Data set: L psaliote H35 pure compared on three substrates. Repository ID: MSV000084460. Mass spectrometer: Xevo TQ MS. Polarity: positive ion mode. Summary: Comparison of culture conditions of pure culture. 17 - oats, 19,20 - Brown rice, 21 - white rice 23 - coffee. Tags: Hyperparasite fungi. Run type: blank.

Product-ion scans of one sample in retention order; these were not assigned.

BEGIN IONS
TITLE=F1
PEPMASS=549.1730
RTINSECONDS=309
121.027 12
132.042 8
149.981 7
196.976 10
293.009 12
311.114 8
331.018 9
334.784 8
347.168 13
372.852 17
393.784 19
400.799 8
407.255 15
416.755 19
423.711 13
440.023 7
477.127 21
503.150 100
504.162 13
506.240 9
510.832 10
527.923 8
END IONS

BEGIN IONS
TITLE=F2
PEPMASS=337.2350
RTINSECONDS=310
109.104 41
135.115 41
139.991 43
149.135 60
151.143 54
168.866 46
172.860 37
185.002 50
185.075 54
199.167 38
202.869 62
226.117 57
230.865 82
252.829 53
254.829 52
256.911 45
257.831 46
264.080 44
277.881 39
279.027 37
303.188 39
321.097 100
END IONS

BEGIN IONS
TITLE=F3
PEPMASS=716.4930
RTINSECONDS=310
239.066 10
266.092 12
326.202 28
334.157 58
335.166 100
336.171 18
337.277 10
355.197 10
377.181 16
432.939 10
459.271 10
500.315 10
502.327 29
503.336 12
531.976 15
573.480 13
574.497 50
575.504 69
576.485 16
576.518 12
602.460 12
624.524 13
END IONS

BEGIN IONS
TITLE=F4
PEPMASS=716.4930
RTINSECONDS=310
184.062 7
238.065 9
249.986 10
309.096 8
319.193 6
319.267 12
333.152 8
334.159 16
335.162 81
336.173 22
366.330 8
378.209 23
487.418 10
502.311 9
519.307 6
530.666 7
574.367 7
574.491 32
575.499 100
576.498 30
577.516 16
625.007 7
END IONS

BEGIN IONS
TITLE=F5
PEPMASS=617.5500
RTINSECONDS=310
95.084 10
187.150 14
261.221 29
262.225 29
303.309 16
323.252 18
325.276 10
337.276 12
339.280 21
339.299 14
429.402 15
476.341 11
517.229 10
525.467 22
533.414 10
539.088 25
543.492 14
544.480 17
569.672 13
599.501 100
599.534 28
600.513 47
END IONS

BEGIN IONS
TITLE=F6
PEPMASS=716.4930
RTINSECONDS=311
87.106 10
135.108 16
224.047 13
243.079 8
290.093 14
319.198 11
322.017 15
333.146 8
334.160 29
335.172 100
336.170 20
340.023 13
455.180 11
475.146 7
502.339 15
573.479 10
574.493 64
575.504 74
576.510 36
599.511 8
638.259 9
641.099 10
END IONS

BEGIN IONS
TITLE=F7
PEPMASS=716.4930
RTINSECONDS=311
192.025 12
231.082 11
240.074 7
277.178 8
334.160 50
335.166 100
336.163 8
355.292 11
378.184 8
448.267 17
480.706 7
502.330 12
512.303 8
524.648 10
543.566 11
574.479 26
574.506 8
575.505 81
576.518 11
602.479 10
698.308 7
707.530 12
END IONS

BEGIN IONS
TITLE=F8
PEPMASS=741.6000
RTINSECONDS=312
306.278 4
599.504 100
600.507 63
601.512 16
END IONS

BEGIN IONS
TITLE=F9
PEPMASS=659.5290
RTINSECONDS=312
201.070 20
303.188 30
315.294 17
315.391 33
317.208 18
344.232 25
379.157 26
379.236 41
382.285 35
397.259 21
398.249 23
410.930 17
458.225 18
487.420 23
502.346 16
561.093 21
561.115 30
572.628 18
585.445 100
586.447 47
610.262 20
620.478 18
END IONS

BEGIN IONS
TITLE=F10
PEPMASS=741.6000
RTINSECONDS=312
599.503 100
600.507 57
601.511 16
602.513 3
END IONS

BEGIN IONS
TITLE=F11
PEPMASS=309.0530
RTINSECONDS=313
98.962 20
109.980 42
150.032 37
153.910 34
156.887 17
172.087 18
178.987 19
182.024 24
184.860 27
184.884 100
186.218 19
193.045 66
194.056 19
223.869 31
223.882 39
227.869 55
228.923 28
229.867 63
250.897 33
265.066 65
269.171 19
270.071 30
END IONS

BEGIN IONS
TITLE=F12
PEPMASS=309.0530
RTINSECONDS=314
84.044 18
149.025 31
155.004 28
184.882 100
188.905 29
189.005 18
193.051 85
194.050 19
198.895 26
201.870 18
209.872 18
210.109 17
211.058 50
221.873 23
223.874 22
226.891 18
227.871 18
229.864 21
230.139 32
253.054 28
265.065 21
265.078 23
END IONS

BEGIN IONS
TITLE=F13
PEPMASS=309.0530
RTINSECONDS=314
149.022 15
156.891 23
166.100 8
170.995 7
184.882 100
185.103 18
188.879 10
192.910 9
193.047 33
194.057 7
201.869 6
204.035 12
205.980 7
218.953 7
223.874 7
229.858 8
231.023 12
241.891 16
250.902 22
265.065 18
270.281 11
283.086 8
END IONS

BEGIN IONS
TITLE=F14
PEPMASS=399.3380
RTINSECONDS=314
81.073 30
97.063 51
109.067 50
154.121 14
185.120 21
205.156 17
210.883 15
229.195 28
254.145 14
255.211 13
258.221 13
272.909 15
284.245 13
289.791 45
299.174 28
315.984 19
317.187 20
319.188 49
321.201 13
325.281 17
339.123 14
381.352 100
END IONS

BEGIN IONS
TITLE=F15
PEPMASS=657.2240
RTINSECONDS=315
73.981 24
303.191 40
319.179 20
343.236 24
361.228 19
371.267 33
379.250 57
379.333 25
437.446 26
508.074 19
532.704 19
555.874 19
556.652 18
558.624 21
578.066 20
584.433 23
585.447 100
586.455 40
601.444 21
602.261 19
603.460 35
611.471 20
END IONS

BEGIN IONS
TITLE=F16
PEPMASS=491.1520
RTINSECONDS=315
207.069 4
226.042 7
233.022 4
282.803 4
287.021 4
288.719 6
312.892 5
362.140 4
366.096 5
368.804 4
408.123 8
411.123 4
428.120 4
430.130 5
443.206 8
445.144 17
451.454 4
452.185 5
455.181 4
473.127 6
474.143 7
491.152 100
END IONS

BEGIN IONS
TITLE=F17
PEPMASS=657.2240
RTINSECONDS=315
172.105 30
303.211 55
317.208 31
339.190 23
345.205 29
348.766 75
361.250 27
372.946 26
374.184 33
379.241 38
380.239 52
484.122 46
492.525 29
544.359 25
546.220 23
583.425 25
585.443 100
604.452 26
614.315 25
616.392 26
618.989 22
641.452 29
END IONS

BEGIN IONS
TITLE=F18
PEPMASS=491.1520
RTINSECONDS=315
73.028 4
161.130 4
207.066 5
243.975 5
252.045 4
255.040 8
305.084 4
328.406 5
367.871 5
371.090 4
371.117 5
392.027 5
406.349 6
408.132 8
409.134 5
410.134 9
411.124 5
423.265 6
445.142 5
452.205 9
473.142 7
491.152 100
END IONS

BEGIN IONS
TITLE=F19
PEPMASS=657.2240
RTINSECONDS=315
241.197 21
331.221 22
337.270 21
343.227 32
379.243 29
381.245 24
397.245 28
422.137 42
472.655 29
484.444 31
517.194 47
543.408 27
574.132 26
574.225 39
575.213 39
583.362 24
583.421 22
585.456 100
586.456 25
603.445 33
611.466 29
657.232 31
END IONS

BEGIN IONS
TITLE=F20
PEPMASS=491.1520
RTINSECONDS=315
109.101 9
119.082 7
177.115 7
196.021 10
225.029 6
281.230 5
342.306 5
367.879 4
369.105 8
381.983 9
399.108 4
409.134 5
410.124 15
411.116 7
424.252 4
429.111 6
445.142 6
445.161 4
446.756 4
452.198 9
473.154 16
491.150 100
END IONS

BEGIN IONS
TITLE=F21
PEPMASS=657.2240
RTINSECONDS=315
303.184 100
343.222 98
361.210 34
379.234 53
398.266 40
412.927 47
418.789 36
424.025 56
458.367 46
486.869 42
532.217 37
546.221 62
574.221 42
575.216 43
575.246 75
576.217 40
583.433 36
585.438 46
595.426 40
600.522 40
603.447 57
641.459 39
END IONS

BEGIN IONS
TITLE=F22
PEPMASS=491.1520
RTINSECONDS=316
67.055 7
203.036 8
206.906 5
207.067 7
233.833 6
277.066 6
311.110 6
315.073 10
328.051 11
336.151 18
355.755 8
369.799 6
406.108 6
408.128 12
408.787 7
410.124 12
411.761 16
412.131 6
426.127 16
448.214 13
452.196 8
491.146 100
END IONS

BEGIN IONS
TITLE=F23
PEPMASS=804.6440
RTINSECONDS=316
53.017 13
103.965 13
146.988 20
184.072 15
245.098 12
254.306 13
271.944 13
289.126 24
321.388 13
342.697 18
366.445 15
398.431 14
426.360 16
438.252 12
475.973 15
590.663 15
621.488 100
622.483 49
630.334 13
745.476 91
746.485 30
747.484 22
END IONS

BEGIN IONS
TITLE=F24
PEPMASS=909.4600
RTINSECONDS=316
109.108 41
121.102 50
155.069 37
494.870 38
502.327 57
503.333 86
521.157 41
599.500 44
600.502 96
613.245 38
615.891 52
636.081 48
668.653 94
685.374 86
693.016 56
736.480 43
737.261 100
748.434 38
759.200 44
763.870 41
778.970 44
863.326 79
END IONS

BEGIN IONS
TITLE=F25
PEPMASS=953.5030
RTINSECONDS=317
281.054 16
317.240 20
371.195 17
427.171 38
500.370 20
508.948 23
524.065 16
524.567 17
545.731 24
552.318 22
577.558 25
599.496 40
600.522 100
618.780 20
640.269 17
678.967 17
705.379 20
707.272 24
747.384 29
747.514 20
849.805 52
923.228 21
END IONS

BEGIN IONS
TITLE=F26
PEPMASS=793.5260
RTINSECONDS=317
73.027 21
107.085 14
184.077 16
314.900 15
334.158 84
335.166 100
455.229 18
458.171 44
467.090 13
470.163 20
471.168 13
473.177 23
480.202 21
492.753 25
502.329 23
529.191 19
586.759 18
599.502 30
601.517 14
605.177 16
612.441 14
666.105 35
END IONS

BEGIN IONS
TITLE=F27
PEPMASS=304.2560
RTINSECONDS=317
121.107 16
128.869 16
154.891 12
156.890 69
172.865 30
176.961 12
179.085 11
184.883 100
190.971 14
199.934 14
202.969 24
205.156 13
212.237 11
215.059 18
215.858 18
221.882 18
223.862 29
231.834 18
243.947 28
251.051 16
265.097 17
287.152 12
END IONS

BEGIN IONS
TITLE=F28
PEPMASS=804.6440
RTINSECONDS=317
155.070 19
184.076 20
245.102 12
261.075 14
263.232 37
289.129 71
337.154 12
345.156 15
406.070 9
505.225 12
521.302 10
522.319 14
535.925 17
538.883 13
599.507 21
621.489 73
622.485 23
623.484 10
745.483 100
746.483 22
747.487 11
759.463 11
END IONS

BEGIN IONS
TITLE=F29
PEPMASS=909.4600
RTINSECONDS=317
119.091 23
198.152 55
335.012 57
343.087 40
357.069 26
440.103 100
502.360 38
545.018 24
568.918 42
599.483 29
600.503 66
605.832 35
651.024 69
662.695 23
669.137 34
678.838 23
698.829 53
722.659 40
787.366 29
809.173 34
812.972 28
864.311 31
END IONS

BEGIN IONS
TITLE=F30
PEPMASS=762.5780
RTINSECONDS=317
120.967 16
140.100 15
409.168 9
428.206 22
428.221 15
429.215 11
439.217 17
477.136 14
507.900 13
534.267 7
560.235 8
593.990 18
596.370 14
599.500 22
621.485 100
622.457 12
622.502 9
623.503 11
627.261 19
651.517 14
719.467 21
720.469 18
END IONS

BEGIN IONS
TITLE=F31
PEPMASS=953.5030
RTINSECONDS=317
171.001 68
258.178 36
334.157 51
335.156 64
413.420 44
452.030 48
463.881 36
489.063 40
544.657 57
561.081 94
600.516 100
601.516 40
604.044 80
610.248 53
617.628 35
641.120 40
719.331 35
743.987 68
747.953 37
807.242 63
813.501 40
895.925 44
END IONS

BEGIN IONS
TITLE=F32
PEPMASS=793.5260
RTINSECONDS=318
124.083 10
185.903 10
332.142 26
334.147 33
334.161 100
335.152 18
335.165 52
442.184 14
458.176 59
470.169 24
472.158 12
480.996 19
507.124 10
525.870 13
599.502 25
613.340 22
613.521 10
627.150 16
627.645 11
630.910 15
694.129 17
696.249 14
END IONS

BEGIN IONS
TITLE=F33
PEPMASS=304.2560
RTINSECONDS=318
95.083 36
107.088 20
121.991 25
129.881 27
135.085 18
144.867 15
149.027 20
151.925 13
156.890 66
157.921 14
172.863 58
184.884 100
188.916 17
204.949 15
209.869 29
212.238 18
216.869 13
225.881 23
267.133 28
275.270 17
289.123 16
304.257 47
END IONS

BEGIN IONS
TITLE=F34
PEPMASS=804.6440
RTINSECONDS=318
89.064 19
146.986 20
184.071 14
250.249 19
345.149 15
502.327 17
524.250 14
525.209 23
525.389 14
566.425 13
570.060 23
599.492 26
599.526 22
621.492 100
622.480 19
623.486 15
633.915 43
745.463 46
745.488 35
746.474 45
746.508 14
768.532 16
END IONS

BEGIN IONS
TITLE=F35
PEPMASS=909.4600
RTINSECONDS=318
184.073 35
349.217 44
458.171 23
502.334 66
511.293 30
545.155 44
545.925 33
554.957 27
589.861 23
599.513 34
600.498 37
617.323 43
681.182 26
684.778 100
696.095 22
709.581 28
726.177 56
732.857 32
743.100 39
752.336 57
794.442 22
805.328 27
END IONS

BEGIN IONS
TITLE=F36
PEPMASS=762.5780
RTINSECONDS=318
99.045 20
161.041 14
338.020 13
339.291 41
413.959 17
428.207 52
429.181 15
468.382 17
478.326 17
480.494 14
489.365 17
515.109 16
535.990 14
559.084 15
576.848 16
587.951 14
599.502 28
621.487 100
622.500 26
648.625 14
719.449 59
720.456 25
END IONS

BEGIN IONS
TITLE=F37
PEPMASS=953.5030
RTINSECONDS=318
184.078 92
428.940 44
431.396 57
531.032 65
577.926 86
593.295 45
594.003 48
595.478 68
596.093 89
599.502 100
603.523 40
627.450 49
653.727 56
664.438 51
675.906 75
684.669 41
688.767 40
707.393 45
720.136 45
745.547 41
813.884 45
859.727 43
END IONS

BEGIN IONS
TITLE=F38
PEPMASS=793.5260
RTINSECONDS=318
184.073 41
253.079 20
254.137 19
297.096 15
332.142 28
332.970 16
333.171 16
334.158 88
335.167 100
440.376 18
458.177 59
459.174 17
471.164 16
471.189 22
473.171 32
516.330 20
533.213 18
536.066 19
557.662 16
558.636 19
593.760 25
599.490 18
END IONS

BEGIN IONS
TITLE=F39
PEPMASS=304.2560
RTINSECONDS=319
107.094 24
128.874 51
137.956 32
172.865 100
174.872 27
184.886 100
185.136 33
186.090 25
214.074 81
217.859 30
221.034 24
221.882 28
223.092 27
223.862 28
223.874 21
223.918 66
244.087 35
245.966 59
247.945 28
251.029 25
262.974 20
295.025 23
END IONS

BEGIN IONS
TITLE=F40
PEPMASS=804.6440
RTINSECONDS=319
69.070 8
146.978 9
184.075 9
281.097 13
309.024 17
345.153 8
381.150 14
454.971 8
480.508 11
485.279 9
502.332 10
505.353 9
599.506 12
600.517 11
621.487 100
622.493 49
623.478 11
706.399 8
745.469 41
745.501 22
745.535 9
746.489 37
END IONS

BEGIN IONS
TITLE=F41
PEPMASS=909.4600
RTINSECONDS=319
155.068 18
208.036 25
277.222 23
281.043 29
312.934 19
337.269 40
364.204 19
467.518 19
553.207 19
560.206 44
573.630 19
599.497 100
615.932 23
670.221 19
671.716 41
672.845 19
674.098 40
683.325 29
697.446 52
767.453 21
837.118 21
847.795 22
END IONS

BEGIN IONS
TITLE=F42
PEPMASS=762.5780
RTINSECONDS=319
120.963 21
164.008 10
184.078 15
313.278 10
353.174 31
418.508 11
419.974 18
428.214 54
482.274 12
498.132 12
502.133 8
502.329 9
517.951 8
565.953 19
599.505 44
600.491 8
621.452 10
621.493 100
622.484 15
642.534 10
719.462 53
720.460 15
END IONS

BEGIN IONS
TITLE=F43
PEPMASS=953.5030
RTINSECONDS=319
309.294 27
325.067 34
365.329 14
481.080 18
494.242 18
497.169 18
542.132 15
549.859 22
567.138 19
570.158 22
584.788 16
599.509 100
611.142 16
642.346 18
661.223 15
665.751 18
711.953 22
785.488 18
789.123 34
819.661 18
891.143 41
951.302 17
END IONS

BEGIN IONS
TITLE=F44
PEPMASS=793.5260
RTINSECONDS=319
89.057 32
109.071 22
217.190 19
224.053 20
250.966 34
278.093 26
334.143 48
334.164 65
335.169 96
336.168 100
349.145 19
421.373 20
458.165 77
461.121 23
471.163 34
472.996 28
502.316 19
545.169 30
582.872 21
599.497 19
600.551 26
703.654 26
END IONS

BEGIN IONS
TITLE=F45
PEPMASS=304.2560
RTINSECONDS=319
91.052 19
103.963 21
105.068 20
133.906 19
154.897 25
156.889 62
172.858 22
184.884 100
190.971 20
193.049 33
204.939 23
209.897 21
212.243 63
218.878 32
223.890 84
238.997 19
252.049 26
262.859 25
263.943 18
265.094 25
286.150 36
287.125 24
END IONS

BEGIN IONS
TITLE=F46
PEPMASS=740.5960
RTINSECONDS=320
599.504 100
600.507 43
601.511 10
END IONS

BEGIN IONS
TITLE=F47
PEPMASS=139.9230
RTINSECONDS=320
60.986 17
100.959 9
102.014 100
102.063 5
120.023 10
END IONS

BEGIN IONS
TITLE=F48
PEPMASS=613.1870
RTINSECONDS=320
81.069 26
121.102 21
144.097 12
155.068 12
264.236 11
435.217 13
445.723 16
448.312 15
474.031 12
491.408 16
495.421 11
516.097 11
531.424 14
545.152 53
545.177 100
545.414 12
546.167 43
547.165 11
559.423 13
563.092 12
573.436 12
613.186 74
END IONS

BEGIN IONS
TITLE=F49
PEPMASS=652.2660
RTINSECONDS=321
193.043 6
199.128 5
213.045 5
223.168 6
250.981 4
265.084 4
307.076 6
309.100 100
310.100 7
311.099 4
327.219 4
429.116 14
430.119 5
437.236 5
458.054 5
473.139 63
474.127 6
474.148 24
501.128 9
531.221 8
545.164 28
547.166 5
END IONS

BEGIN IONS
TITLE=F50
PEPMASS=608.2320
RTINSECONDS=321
221.088 32
265.073 36
266.068 12
309.095 66
310.101 16
355.072 32
358.343 16
429.121 100
440.182 12
471.917 16
473.152 47
474.143 21
480.712 18
493.160 25
501.137 17
501.215 12
519.418 15
522.055 13
545.168 22
552.083 18
598.502 24
600.862 14
END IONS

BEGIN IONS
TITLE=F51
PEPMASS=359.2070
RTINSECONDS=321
84.961 9
88.024 45
121.104 10
162.992 13
164.981 11
217.861 19
231.873 15
233.837 14
256.083 25
260.240 16
275.074 17
302.226 15
307.104 23
316.929 67
317.128 16
317.932 28
318.920 68
318.934 100
319.200 22
321.112 11
333.280 10
344.003 11
END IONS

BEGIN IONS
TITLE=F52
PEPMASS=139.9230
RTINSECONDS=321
57.934 5
60.983 6
60.988 18
98.960 3
101.957 6
102.013 100
103.013 3
104.020 6
END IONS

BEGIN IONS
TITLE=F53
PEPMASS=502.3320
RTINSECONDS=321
143.065 1
163.015 3
184.074 1
196.054 2
242.988 2
248.964 4
286.108 1
307.261 1
309.107 2
316.937 2
365.207 1
380.167 1
381.132 1
381.703 1
387.060 2
443.253 7
443.275 3
444.397 1
445.285 1
461.145 1
463.142 1
502.329 100
END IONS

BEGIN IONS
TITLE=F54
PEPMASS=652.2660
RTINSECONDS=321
89.059 8
149.022 13
193.053 8
233.024 32
265.073 28
309.093 100
361.418 13
423.416 9
429.116 19
429.132 11
453.715 10
473.146 66
474.146 26
487.545 9
494.054 8
506.829 9
545.169 30
546.148 39
561.321 11
565.533 9
572.394 10
599.503 8
END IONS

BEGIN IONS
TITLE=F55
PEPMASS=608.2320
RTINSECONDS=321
73.033 18
89.064 15
131.076 23
133.105 15
164.039 19
265.071 44
309.097 100
310.087 14
310.098 28
311.101 13
320.144 14
355.073 39
385.097 14
427.362 28
429.114 82
434.097 19
451.757 27
473.142 23
495.255 22
501.134 38
533.741 25
552.327 25
END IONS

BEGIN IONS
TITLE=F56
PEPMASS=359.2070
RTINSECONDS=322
88.021 59
90.017 11
219.858 21
221.047 34
245.302 16
251.049 43
259.828 12
260.084 14
274.066 15
277.089 15
278.153 15
307.104 17
316.913 11
316.933 25
317.156 15
317.940 27
318.919 43
318.933 100
319.925 13
320.922 15
342.022 12
351.322 14
END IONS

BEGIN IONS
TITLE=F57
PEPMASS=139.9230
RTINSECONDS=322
60.986 17
79.004 4
96.960 7
97.963 5
98.963 15
98.975 5
99.971 8
102.013 100
120.030 8
128.060 17
END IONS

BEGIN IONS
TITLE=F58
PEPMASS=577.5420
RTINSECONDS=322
77.035 23
79.052 24
95.086 55
109.104 56
121.100 42
123.122 23
163.143 51
222.142 21
239.243 29
247.244 39
265.252 100
277.224 43
292.087 56
316.114 26
335.144 24
457.817 21
461.084 25
490.263 26
499.031 36
500.855 20
513.890 26
545.280 24
END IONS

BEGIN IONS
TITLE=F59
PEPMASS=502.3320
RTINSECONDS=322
125.001 2
163.009 1
184.072 1
245.045 1
256.035 2
259.894 1
309.070 2
329.284 2
333.947 1
342.096 2
369.845 2
381.099 2
383.122 2
391.336 1
424.145 3
428.214 2
429.133 2
443.253 12
444.261 2
445.263 2
469.358 3
502.330 100
END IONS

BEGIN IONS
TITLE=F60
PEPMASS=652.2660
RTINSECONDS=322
73.025 9
184.989 8
195.068 8
265.065 9
309.098 100
310.099 10
327.819 7
417.221 8
429.118 31
473.140 52
473.325 6
474.152 26
475.151 11
486.023 7
493.388 8
495.165 14
501.129 9
531.201 8
545.170 23
546.168 11
572.233 8
573.562 7
END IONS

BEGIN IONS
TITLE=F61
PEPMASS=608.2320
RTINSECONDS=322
89.061 6
265.067 16
266.065 7
266.999 8
289.128 7
309.097 100
310.107 7
355.064 10
385.095 14
386.088 8
429.115 49
429.132 21
430.111 6
473.133 8
473.155 8
474.145 6
495.269 7
501.146 12
502.144 15
503.138 6
551.282 5
555.414 10
END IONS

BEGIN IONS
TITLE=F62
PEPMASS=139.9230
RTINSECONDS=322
60.982 3
60.990 6
97.967 14
98.959 15
98.967 14
99.967 4
100.959 5
102.014 100
102.091 10
120.024 18
128.057 10
END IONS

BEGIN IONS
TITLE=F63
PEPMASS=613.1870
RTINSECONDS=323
93.070 50
94.076 40
98.981 30
185.138 53
202.863 46
213.020 41
265.067 29
305.160 58
309.092 47
355.070 42
412.088 31
462.351 47
468.964 32
475.333 33
483.593 35
515.003 35
525.464 56
531.399 29
545.426 82
559.446 100
582.244 38
598.500 38
END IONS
